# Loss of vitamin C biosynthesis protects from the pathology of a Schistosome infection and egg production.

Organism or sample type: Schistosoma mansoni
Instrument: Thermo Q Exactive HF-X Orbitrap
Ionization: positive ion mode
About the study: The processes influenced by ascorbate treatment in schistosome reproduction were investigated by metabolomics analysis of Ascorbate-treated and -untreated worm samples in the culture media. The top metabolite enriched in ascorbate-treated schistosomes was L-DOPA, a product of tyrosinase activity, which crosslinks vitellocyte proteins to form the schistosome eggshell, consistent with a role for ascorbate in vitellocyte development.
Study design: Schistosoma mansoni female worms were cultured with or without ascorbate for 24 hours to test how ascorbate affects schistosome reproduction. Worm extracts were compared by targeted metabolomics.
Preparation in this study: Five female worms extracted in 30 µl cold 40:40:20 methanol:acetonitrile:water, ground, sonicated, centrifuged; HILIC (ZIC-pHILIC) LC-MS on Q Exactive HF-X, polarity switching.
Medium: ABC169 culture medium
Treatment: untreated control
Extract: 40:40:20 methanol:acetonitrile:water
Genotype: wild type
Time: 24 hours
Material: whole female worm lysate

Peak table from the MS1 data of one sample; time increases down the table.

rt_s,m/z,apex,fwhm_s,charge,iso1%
67,740.550,2.0e6,10,-,-
67,237.184,2.0e6,15,-,-
67,106.073,2.0e6,8,-,-
67,532.382,1.9e6,7,-,-
67,488.357,1.9e6,11,-,-
67,857.584,1.9e6,10,-,-
67,302.195,1.8e6,8,-,-
67,247.226,1.8e6,9,-,-
67,346.221,1.8e6,8,-,-
67,590.424,1.8e6,10,-,-
67,197.117,1.7e6,11,-,-
67,526.429,1.7e6,11,-,-
67,674.430,1.7e6,8,-,-
67,882.598,1.7e6,11,-,-
67,496.419,1.7e6,8,-,-
67,343.187,1.7e6,6,-,-
67,344.206,1.6e6,11,-,-
67,482.404,1.6e6,8,-,-
67,165.127,1.5e6,7,-,-
67,644.492,1.5e6,11,-,-
67,670.508,1.4e6,6,-,-
67,452.394,1.4e6,9,-,-
67,570.455,1.4e6,9,-,-
67,267.159,1.4e6,8,-,-
67,688.519,1.3e6,6,-,-
67,211.168,1.3e6,11,-,-
67,484.383,1.3e6,8,-,-
67,227.127,1.3e6,10,-,-
67,445.118,1.3e6,8,-,-
67,255.231,1.2e6,7,-,-
67,85.028,1.2e6,8,-,-
67,528.409,1.1e6,7,-,-
67,446.237,1.1e6,7,-,-
67,823.601,1.1e6,9,-,-
67,124.083,9.9e5,16,-,-
67,716.550,9.6e5,6,-,-
68,512.415,2.5e6,7,-,-
68,630.403,2.3e6,10,-,-
68,490.264,2.3e6,7,-,-
68,101.059,2.2e6,14,-,-
68,299.161,2.1e6,11,-,-
68,652.497,2.1e6,7,-,-
68,183.101,2.1e6,15,-,-
68,223.168,2.1e6,8,-,-
68,420.201,2.1e6,15,-,-
68,149.096,1.9e6,9,-,-
68,854.568,1.8e6,5,-,-
68,265.106,1.8e6,11,-,-
68,724.526,1.8e6,15,-,-
68,722.503,1.7e6,7,-,-
68,540.446,1.7e6,10,-,-
68,167.142,1.6e6,11,-,-
68,614.482,1.6e6,5,-,-
68,316.315,1.6e6,10,-,-
68,708.486,1.6e6,5,-,-
68,828.551,1.6e6,9,-,-
68,379.304,1.5e6,10,-,-
68,239.163,1.5e6,14,-,-
68,424.362,1.4e6,8,-,-
68,300.470,1.4e6,8,-,-
68,582.471,1.3e6,10,-,-
68,469.326,1.1e6,7,-,-
68,87.044,1.0e6,15,-,-
68,408.367,9.3e5,7,-,-
68,177.127,7.7e5,10,-,-
69,769.555,2.2e6,12,1,52
69,634.450,2.2e6,7,-,-
69,193.122,2.1e6,12,-,-
69,444.331,2.1e6,7,-,-
69,600.466,2.1e6,10,-,-
69,628.498,2.1e6,9,-,-
69,320.206,2.0e6,10,-,-
69,147.116,1.8e6,10,-,-
69,766.534,1.7e6,11,-,-
69,79.052,1.6e6,12,-,-
69,886.630,1.6e6,11,-,-
69,258.169,1.6e6,11,-,-
69,584.472,1.6e6,10,-,-
69,311.221,1.6e6,9,-,-
69,115.039,1.5e6,7,-,-
69,185.117,1.5e6,14,-,-
69,658.508,1.4e6,7,-,-
69,485.321,1.3e6,8,-,-
69,678.477,1.3e6,9,-,-
69,199.169,8.6e5,8,-,-
70,358.221,2.5e6,9,-,-
70,794.604,2.4e6,12,1,57
70,288.180,2.3e6,15,-,-
70,209.117,2.2e6,9,-,-
70,165.090,1.9e6,11,-,-
70,730.536,1.7e6,7,-,-
70,530.352,1.7e6,9,-,-
70,272.149,1.7e6,10,-,-
70,79.052,1.3e6,10,-,-
70,318.190,1.1e6,7,-,-
70,159.116,8.3e5,10,-,-
72,262.164,2.0e6,7,-,-
72,772.583,1.9e6,15,-,-
72,127.075,1.9e6,11,-,-
72,168.138,1.5e6,11,-,-
72,507.194,1.4e6,15,-,-
72,401.258,1.4e6,8,-,-
72,129.091,1.3e6,16,-,-
72,267.195,1.3e6,8,-,-
72,231.195,1.1e6,10,-,-
72,815.633,1.0e6,8,-,-
72,237.148,9.9e5,9,-,-
73,153.090,2.5e6,16,-,-
73,720.552,2.4e6,11,-,-
73,169.122,2.3e6,10,-,-
73,141.090,2.3e6,11,-,-
73,151.111,2.0e6,16,-,-
73,341.149,2.0e6,16,-,-
73,139.075,1.9e6,15,-,-
73,822.599,1.8e6,12,-,-
73,198.185,1.7e6,8,-,-
73,210.112,1.6e6,11,-,-
73,274.164,1.6e6,11,-,-
73,246.169,1.5e6,14,-,-
73,486.326,1.5e6,10,-,-
73,183.137,1.5e6,15,-,-
73,274.200,1.2e6,12,-,-
73,261.109,1.1e6,8,-,-
74,774.599,2.5e6,10,-,-
74,794.568,2.5e6,12,-,-
74,166.126,2.4e6,11,-,-
74,367.164,2.3e6,14,-,-
74,766.572,2.1e6,15,-,-
74,627.533,2.1e6,10,-,-
74,216.101,2.1e6,9,-,-
74,258.206,1.8e6,8,-,-
74,257.057,1.8e6,11,-,-
74,86.950,1.8e6,11,-,-
74,200.128,1.5e6,8,-,-
74,82.065,1.1e6,15,-,-
74,93.057,1.0e6,11,-,-
74,742.573,1.0e6,5,-,-
74,212.128,9.4e5,9,-,-
74,87.062,9.3e5,7,-,-
74,166.079,9.1e5,9,-,-
75,170.153,2.0e6,10,-,-
75,718.573,2.0e6,11,-,-
75,792.588,1.9e6,10,-,-
75,468.440,1.9e6,11,-,-
75,214.143,1.5e6,11,-,-
75,225.148,1.1e6,9,-,-
76,814.628,2.4e6,9,-,-
76,781.620,2.3e6,7,-,-
76,541.259,2.1e6,5,-,-
76,704.577,2.1e6,6,-,-
76,217.154,2.1e6,6,-,-
76,251.185,2.0e6,7,-,-
76,459.278,1.9e6,5,-,-
76,198.148,1.7e6,7,-,-
76,204.123,1.6e6,7,-,-
76,215.127,1.5e6,9,-,-
76,138.091,1.3e6,7,-,-
77,453.209,2.4e6,5,-,-
77,225.395,2.3e6,9,-,-
77,156.102,2.2e6,10,-,-
77,497.235,2.1e6,5,-,-
77,757.619,1.8e6,6,-,-
77,428.372,1.8e6,3,-,-
77,113.096,1.6e6,16,-,-
77,673.527,1.5e6,6,-,-
77,426.356,1.2e6,6,-,-
77,300.472,1.2e6,12,-,-
77,139.058,1.1e6,14,-,-
77,232.154,8.1e5,6,-,-
78,98.984,2.2e6,17,-,-
78,233.149,2.1e6,5,-,-
78,94.065,2.0e6,21,-,-
78,240.232,1.8e6,5,-,-
78,538.385,1.8e6,5,-,-
78,371.325,1.8e6,3,-,-
78,439.290,1.6e6,3,-,-
78,226.179,1.4e6,7,-,-
78,840.572,1.4e6,12,-,-
78,838.557,1.3e6,6,-,-
79,229.154,2.3e6,6,-,-
79,526.313,2.1e6,3,-,-
79,518.320,2.1e6,9,-,-
79,326.207,1.9e6,3,-,-
79,559.323,1.8e6,5,-,-
79,206.138,1.5e6,6,-,-
79,812.544,1.4e6,3,-,-
79,151.096,1.4e6,6,-,-
81,116.070,1.7e6,43,-,-
81,219.133,1.1e6,8,-,-
82,189.123,9.0e5,7,-,-
82,241.154,8.3e5,8,-,-
82,86.060,8.2e5,12,-,-
82,274.083,7.3e5,16,-,-
82,130.086,7.0e5,22,-,-
82,534.294,6.8e5,5,-,-
82,110.060,6.3e5,7,-,-
82,183.112,6.1e5,5,-,-
82,227.138,6.0e5,6,-,-
82,159.080,5.7e5,10,-,-
83,104.070,2.5e6,12,-,-
